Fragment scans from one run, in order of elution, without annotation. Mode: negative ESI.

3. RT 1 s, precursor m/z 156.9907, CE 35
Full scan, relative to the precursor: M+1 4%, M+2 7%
- 59.0135 | 100

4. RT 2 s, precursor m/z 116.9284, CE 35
- 50.8161 | 1,
- 53.3780 | 1,
- 59.0134 | 5,
- 60.4614 | 1,
- 72.3031 | 1,
- 98.1796 | 1,
- 99.9254 | 100,
- 116.9282 | 71

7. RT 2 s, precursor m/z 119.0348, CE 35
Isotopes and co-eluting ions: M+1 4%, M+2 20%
- 59.0136 | 100

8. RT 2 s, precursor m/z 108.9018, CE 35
- 53.2896 | 98,
- 54.8619 | 87,
- 65.8211 | 79,
- 74.9419 | 76,
- 82.4055 | 100,
- 106.8648 | 76

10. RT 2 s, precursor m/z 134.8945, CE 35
- 51.0638 | 6,
- 57.9760 | 7,
- 59.0134 | 17,
- 99.9255 | 35,
- 109.0625 | 7,
- 134.8941 | 100

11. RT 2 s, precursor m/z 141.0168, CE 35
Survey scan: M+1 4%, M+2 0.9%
- 53.8418 | 1,
- 59.0135 | 100,
- 114.3639 | 1

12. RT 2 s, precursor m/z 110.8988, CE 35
- 51.7659 | 88,
- 65.2564 | 78,
- 69.1186 | 75,
- 82.4817 | 72,
- 84.3215 | 100,
- 99.4391 | 92

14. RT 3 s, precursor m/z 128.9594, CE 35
- 52.7730 | 89,
- 58.8522 | 79,
- 61.1123 | 84,
- 67.5201 | 92,
- 67.5776 | 86,
- 97.5230 | 81,
- 110.7980 | 100,
- 116.2489 | 85

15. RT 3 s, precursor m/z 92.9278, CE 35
- 53.5542 | 42,
- 59.0134 | 100,
- 60.6015 | 38,
- 65.0141 | 70,
- 70.9071 | 42,
- 72.5691 | 39

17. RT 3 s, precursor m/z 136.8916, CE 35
- 60.0113 | 20,
- 61.9879 | 35,
- 136.8915 | 100

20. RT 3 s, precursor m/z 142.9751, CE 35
- 59.0135 | 100,
- 59.9009 | 2,
- 108.0998 | 1,
- 115.0377 | 1

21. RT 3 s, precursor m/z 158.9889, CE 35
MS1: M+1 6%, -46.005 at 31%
- 59.0135 | 100,
- 60.0168 | 3,
- 61.0176 | 6,
- 99.9254 | 2,
- 101.0864 | 1,
- 116.9279 | 4

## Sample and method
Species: Vibrio cholerae
MS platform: Thermo Fusion Orbitrap
Method: hilic neg
Material: bacterial cells
Strain: N16961 background
Sample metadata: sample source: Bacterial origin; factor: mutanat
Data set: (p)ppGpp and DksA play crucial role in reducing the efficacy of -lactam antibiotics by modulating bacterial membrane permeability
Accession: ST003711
